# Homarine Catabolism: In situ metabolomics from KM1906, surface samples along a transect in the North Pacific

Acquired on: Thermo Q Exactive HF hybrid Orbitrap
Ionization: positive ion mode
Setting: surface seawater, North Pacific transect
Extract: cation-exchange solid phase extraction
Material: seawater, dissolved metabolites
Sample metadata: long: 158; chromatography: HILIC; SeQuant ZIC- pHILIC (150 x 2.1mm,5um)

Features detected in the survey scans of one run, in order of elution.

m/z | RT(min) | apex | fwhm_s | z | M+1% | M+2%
382.130 | 2.17 | 1.7e4 | 6 | - | - | -
432.238 | 2.17 | 1.6e4 | 6 | - | - | -
161.071 | 2.19 | 3.6e4 | 6 | - | - | -
142.061 | 2.19 | 3.6e4 | 6 | - | - | -
262.144 | 2.19 | 2.6e4 | 32 | - | - | -
68.050 | 2.19 | 1.8e4 | 13 | - | - | -
271.996 | 2.21 | 5.6e4 | 4 | - | - | -
230.970 | 2.21 | 4.5e4 | 6 | - | - | -
254.046 | 2.21 | 3.6e4 | 4 | - | - | -
264.159 | 2.21 | 1.7e4 | 8 | - | - | -
224.071 | 2.22 | 6.5e4 | 7 | - | - | -
210.106 | 2.22 | 5.0e4 | 4 | - | - | -
243.134 | 2.22 | 2.7e4 | 6 | - | - | -
163.087 | 2.22 | 2.3e4 | 8 | - | - | -
88.096 | 2.22 | 2.2e4 | 40 | - | - | -
160.097 | 2.22 | 2.2e4 | 11 | - | - | -
200.128 | 2.24 | 7.6e4 | 7 | - | - | -
226.049 | 2.24 | 7.5e4 | 6 | - | - | -
141.091 | 2.24 | 6.8e4 | 6 | - | - | -
169.097 | 2.24 | 5.4e4 | 6 | - | - | -
139.087 | 2.24 | 5.3e4 | 6 | - | - | -
256.165 | 2.24 | 5.0e4 | 6 | - | - | -
220.154 | 2.24 | 4.7e4 | 6 | - | - | -
346.175 | 2.24 | 4.6e4 | 8 | - | - | -
225.135 | 2.24 | 4.5e4 | 5 | - | - | -
192.102 | 2.24 | 3.8e4 | 6 | - | - | -
201.112 | 2.24 | 3.6e4 | 6 | - | - | -
209.129 | 2.24 | 3.5e4 | 16 | - | - | -
178.086 | 2.24 | 3.4e4 | 21 | - | - | -
223.971 | 2.24 | 3.4e4 | 5 | - | - | -
140.071 | 2.24 | 3.3e4 | 13 | - | - | -
197.128 | 2.24 | 3.3e4 | 16 | - | - | -
225.123 | 2.24 | 3.2e4 | 13 | - | - | -
224.128 | 2.24 | 2.8e4 | 23 | - | - | -
205.097 | 2.24 | 2.8e4 | 8 | - | - | -
185.128 | 2.24 | 2.8e4 | 9 | - | - | -
120.081 | 2.24 | 2.7e4 | 7 | - | - | -
119.086 | 2.24 | 2.7e4 | 8 | - | - | -
105.044 | 2.24 | 2.6e4 | 15 | - | - | -
347.180 | 2.24 | 2.6e4 | 6 | - | - | -
265.118 | 2.24 | 2.5e4 | 5 | - | - | -
170.081 | 2.24 | 2.4e4 | 10 | - | - | -
242.139 | 2.24 | 2.2e4 | 10 | - | - | -
252.123 | 2.24 | 2.1e4 | 7 | - | - | -
171.055 | 2.24 | 1.9e4 | 6 | - | - | -
248.164 | 2.25 | 7.6e4 | 6 | - | - | -
236.092 | 2.25 | 7.5e4 | 4 | - | - | -
137.071 | 2.25 | 7.4e4 | 6 | - | - | -
204.123 | 2.25 | 7.2e4 | 5 | - | - | -
123.081 | 2.25 | 6.7e4 | 6 | - | - | -
262.165 | 2.25 | 6.7e4 | 5 | - | - | -
216.066 | 2.25 | 6.5e4 | 6 | - | - | -
195.113 | 2.25 | 6.4e4 | 6 | - | - | -
142.086 | 2.25 | 6.4e4 | 18 | - | - | -
173.081 | 2.25 | 6.3e4 | 5 | - | - | -
208.097 | 2.25 | 6.2e4 | 6 | - | - | -
315.158 | 2.25 | 6.0e4 | 5 | - | - | -
249.123 | 2.25 | 6.0e4 | 5 | - | - | -
160.076 | 2.25 | 5.8e4 | 13 | - | - | -
196.097 | 2.25 | 5.6e4 | 4 | - | - | -
184.097 | 2.25 | 5.6e4 | 12 | - | - | -
187.096 | 2.25 | 5.4e4 | 4 | - | - | -
198.113 | 2.25 | 5.4e4 | 15 | - | - | -
180.066 | 2.25 | 5.3e4 | 4 | - | - | -
264.180 | 2.25 | 5.2e4 | 8 | - | - | -
211.108 | 2.25 | 5.1e4 | 8 | - | - | -
237.123 | 2.25 | 5.1e4 | 5 | - | - | -
227.140 | 2.25 | 5.0e4 | 5 | - | - | -
127.087 | 2.25 | 4.8e4 | 6 | - | - | -
222.112 | 2.25 | 4.7e4 | 22 | - | - | -
199.096 | 2.25 | 4.7e4 | 6 | - | - | -
212.128 | 2.25 | 4.6e4 | 5 | - | - | -
235.108 | 2.25 | 4.3e4 | 4 | - | - | -
82.066 | 2.25 | 4.3e4 | 19 | - | - | -
167.082 | 2.25 | 4.2e4 | 6 | - | - | -
223.108 | 2.25 | 4.2e4 | 4 | - | - | -
266.081 | 2.25 | 4.2e4 | 8 | - | - | -
183.113 | 2.25 | 4.1e4 | 17 | - | - | -
421.093 | 2.25 | 4.0e4 | 5 | - | - | -
181.097 | 2.25 | 4.0e4 | 12 | - | - | -
193.134 | 2.25 | 3.9e4 | 18 | - | - | -
213.065 | 2.25 | 3.9e4 | 6 | - | - | -
210.113 | 2.25 | 3.8e4 | 15 | - | - | -
213.123 | 2.25 | 3.8e4 | 7 | - | - | -
316.285 | 2.25 | 3.6e4 | 4 | - | - | -
158.081 | 2.25 | 3.6e4 | 12 | - | - | -
211.096 | 2.25 | 3.6e4 | 5 | - | - | -
83.050 | 2.25 | 3.5e4 | 5 | - | - | -
155.081 | 2.25 | 3.5e4 | 5 | - | - | -
129.091 | 2.25 | 3.2e4 | 8 | - | - | -
213.113 | 2.25 | 3.1e4 | 7 | - | - | -
159.102 | 2.25 | 3.0e4 | 7 | - | - | -
226.107 | 2.25 | 2.9e4 | 8 | - | - | -
238.144 | 2.25 | 2.9e4 | 6 | - | - | -
182.081 | 2.25 | 2.8e4 | 6 | - | - | -
207.113 | 2.25 | 2.8e4 | 6 | - | - | -
281.150 | 2.25 | 2.7e4 | 9 | - | - | -
238.107 | 2.25 | 2.7e4 | 5 | - | - | -
209.092 | 2.25 | 2.6e4 | 4 | - | - | -
202.107 | 2.25 | 2.6e4 | 9 | - | - | -
